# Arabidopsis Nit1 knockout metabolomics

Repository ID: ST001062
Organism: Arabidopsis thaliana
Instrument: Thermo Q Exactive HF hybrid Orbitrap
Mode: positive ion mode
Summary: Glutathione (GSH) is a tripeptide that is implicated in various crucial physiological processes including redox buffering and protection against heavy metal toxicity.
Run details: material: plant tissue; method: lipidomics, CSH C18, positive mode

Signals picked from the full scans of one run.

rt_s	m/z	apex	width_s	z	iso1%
222	187.0619	7.5e5	33	-	-
222	890.5895	7.3e5	3	1	48
222	607.4942	6.8e5	2	-	-
222	413.3782	6.3e5	2	1	32
222	569.4574	5.0e5	4	1	43
222	783.4793	2.6e6	3	1	41
222	778.5229	2.0e6	2	1	41
222	714.5079	1.2e6	3	1	50
222	805.4595	6.0e5	2	1	51
222	435.3473	1.3e6	2	-	-
222	769.4859	1.3e6	3	1	50
222	758.4979	1.2e6	3	1	37
222	786.5069	7.4e5	2	-	-
222	787.5017	6.2e5	2	1	28
222	793.4869	5.2e5	2	1	40
222	824.5810	5.0e5	7	1	44
223	702.2147	4.2e6	2	1	64
223	879.7217	2.2e6	2	1	63
223	451.3549	1.3e6	2	1	36
223	510.3565	5.8e5	2	-	-
223	945.5559	2.6e6	2	1	57
223	409.7811	1.1e6	4	2	47
223	200.0740	6.6e5	40	-	-
223	492.4052	6.1e5	3	1	42
223	214.0741	6.0e5	6	-	-
224	940.6005	3.7e6	2	1	57
224	130.0653	1.9e6	3	1	14
224	505.4009	1.2e6	3	1	31
224	474.4312	6.9e5	2	-	-
224	814.5601	5.9e5	5	-	-
224	885.4777	5.3e5	3	1	52
224	533.4331	5.1e5	2	-	-
224	863.4962	2.4e6	3	1	55
224	163.1330	1.6e6	16	-	-
224	214.1013	1.1e6	11	-	-
224	401.7836	1.0e6	4	2	52
224	806.5353	7.9e5	7	1	40
225	730.5027	1.5e6	2	1	43
225	403.3000	6.7e5	3	1	33
225	857.5188	4.5e6	2	-	-
225	533.4141	8.0e5	2	1	46
225	137.8536	6.8e5	2	-	-
225	459.3623	6.2e5	2	1	41
225	684.4303	6.1e5	4	-	-
225	583.4374	4.9e5	3	-	-
226	879.5006	2.4e6	2	1	48
226	726.5079	2.3e6	3	1	41
226	389.1347	2.0e6	3	1	17
226	567.4205	1.6e6	3	-	-
226	613.4266	1.4e6	4	1	41
226	816.5394	9.7e5	4	1	47
226	667.4323	9.2e5	3	1	48
226	646.4445	5.9e5	3	1	43
226	159.0112	5.4e5	35	-	-
226	772.5498	3.2e6	3	1	54
226	767.4708	2.6e6	3	1	45
226	860.6018	1.9e6	3	1	51
226	404.3738	1.6e6	3	1	23
226	409.3293	1.4e6	2	1	27
226	387.3473	1.4e6	2	1	21
226	784.5126	1.4e6	2	1	38
226	757.5509	8.7e5	2	1	47
226	714.5073	7.1e5	3	-	-
226	519.4054	6.7e5	2	1	41
226	789.4685	5.0e5	2	1	48
226	808.5499	3.6e6	5	1	50
226	337.2740	2.5e6	3	1	30
226	306.2794	1.9e6	3	1	21
226	404.7783	1.8e6	4	2	49
226	722.5131	9.1e5	3	1	35
227	383.3676	5.1e6	3	1	32
227	580.4580	4.6e6	3	1	37
227	820.5225	7.9e5	3	1	35
227	1147.8374	5.0e5	2	1	76
227	559.4365	3.5e6	2	1	34
227	585.4117	1.9e6	3	1	34
227	776.5231	1.2e6	5	-	-
227	408.7734	7.7e5	4	2	41
228	766.5484	1.8e6	3	1	42
228	759.4451	9.3e5	2	1	40
228	796.5495	7.0e5	2	1	47
228	506.4216	6.9e5	7	-	-
228	307.2272	5.8e5	2	-	-
228	559.4720	6.9e5	3	1	42
228	836.5295	5.6e5	3	1	44
228	957.5566	5.1e5	3	1	44
229	715.4319	2.2e6	3	1	49
229	782.4978	1.6e6	3	1	56
229	737.4145	5.0e5	3	1	54
229	800.5812	1.3e6	5	-	-
229	441.2978	1.2e6	4	1	28
229	770.5337	6.7e5	3	1	55
229	632.3953	6.3e5	3	-	-
229	774.5050	4.7e6	3	1	38
229	464.3738	1.7e6	6	1	32
229	232.1198	1.3e6	64	-	-
229	597.4135	1.1e6	2	1	35
230	592.4578	2.1e6	2	1	36
230	884.5562	1.4e6	3	1	52
230	395.3676	1.3e6	2	1	25
230	214.0803	1.2e6	9	-	-
230	188.1274	1.1e6	3	-	-
230	188.1328	6.8e5	3	-	-
230	804.5398	2.4e6	3	1	43
230	816.5780	1.2e6	3	1	43
230	956.6312	7.9e5	2	-	-
230	949.5304	5.0e5	2	-	-
232	791.5402	4.1e6	2	-	-
232	830.5550	2.3e6	2	1	50
232	693.4497	1.8e6	5	-	-
232	826.5968	1.2e6	2	-	-
232	515.3736	1.7e6	3	-	-
232	146.6109	1.6e6	3	-	-
232	834.6125	1.3e6	4	-	-
232	131.0855	1.2e6	2	-	-
232	261.2215	1.2e6	5	-	-
232	790.7480	1.0e6	2	-	-
232	146.3600	4.2e6	3	-	-
232	729.4921	4.2e6	3	1	72
232	233.1902	3.7e6	3	-	-
232	337.2740	3.6e6	3	-	-
232	764.9166	3.6e6	3	-	-
232	146.3637	3.3e6	3	-	-
232	333.2425	3.2e6	2	-	-
232	602.4772	2.7e6	4	-	-
232	309.2424	2.5e6	3	-	-
232	469.2801	2.3e6	2	-	-
232	353.2687	1.8e6	2	-	-
232	739.5992	1.7e6	2	-	-
232	146.6143	1.2e6	3	-	-
232	128.0620	1.2e6	3	-	-
232	461.3263	9.8e5	2	-	-
232	191.8818	6.4e5	2	-	-
233	305.2114	2.1e6	2	-	-
233	215.1796	7.9e5	2	-	-
234	475.3422	2.1e6	3	-	-
234	749.5098	1.7e6	3	-	-
235	184.0736	3.4e6	2	-	-
235	215.0881	9.6e5	3	-	-
236	775.5367	2.3e6	3	1	61
236	804.5390	1.2e6	3	-	-
236	757.5273	1.1e6	2	-	-
236	238.9002	4.9e6	3	-	-
236	238.9080	3.2e6	3	-	-
236	596.4765	2.7e6	3	-	-
236	830.5554	1.4e6	3	-	-
236	153.3715	6.0e5	3	-	-
237	826.5955	3.2e6	3	1	53
237	711.4791	2.1e6	4	-	-
237	982.6470	1.8e6	2	1	53
237	630.5093	7.8e5	3	-	-
237	822.5662	4.4e6	3	1	52
237	411.7862	3.8e6	2	2	43
237	214.1005	9.4e5	2	-	-
238	141.0006	4.0e6	13	-	-
238	568.4278	9.4e5	3	-	-
238	413.8015	8.0e5	2	2	63
238	160.0229	5.3e5	2	-	-
238	792.5258	1.7e6	2	-	-
238	591.4990	1.7e6	2	-	-
238	208.6314	1.2e6	2	-	-
238	236.0742	9.1e5	13	-	-
238	208.6375	7.5e5	3	-	-
238	208.8823	6.0e5	2	-	-
239	752.5318	4.1e6	3	1	46
239	808.5498	8.5e5	7	-	-
239	190.1248	4.2e6	3	-	-
239	765.4720	3.1e6	6	1	44
239	142.8654	3.1e6	3	-	-
239	190.1303	2.8e6	3	-	-
239	142.8690	1.9e6	3	-	-
239	190.3755	1.9e6	3	-	-
239	415.2249	1.4e6	2	1	14
239	190.3811	1.3e6	3	-	-
239	143.1163	1.2e6	3	-	-
239	311.2588	1.2e6	2	-	-
239	185.8683	1.1e6	3	-	-
239	143.1198	8.4e5	3	-	-
239	447.2511	7.1e5	1	-	-
239	445.3682	6.9e5	2	-	-
239	465.2619	6.8e5	4	-	-
239	185.8734	6.0e5	3	-	-
239	608.5252	5.3e5	4	-	-
240	725.4751	8.4e5	2	-	-
240	787.5241	1.2e6	4	-	-
240	214.1018	1.1e6	5	-	-
240	830.5932	8.4e5	3	-	-
241	790.5480	4.5e6	3	1	43
241	716.5249	4.9e5	4	-	-
241	366.3735	5.0e6	2	1	21
241	433.3317	1.3e6	7	1	34
241	714.5155	9.6e5	3	1	36
241	429.3733	9.5e5	2	1	26
241	907.5226	7.0e5	3	-	-
241	143.3692	6.0e5	3	-	-
241	212.6324	6.0e5	2	-	-
241	143.3727	5.0e5	3	-	-
242	764.0176	1.6e6	3	1	66
242	341.3056	9.6e5	6	1	16
242	184.1196	8.4e5	2	-	-
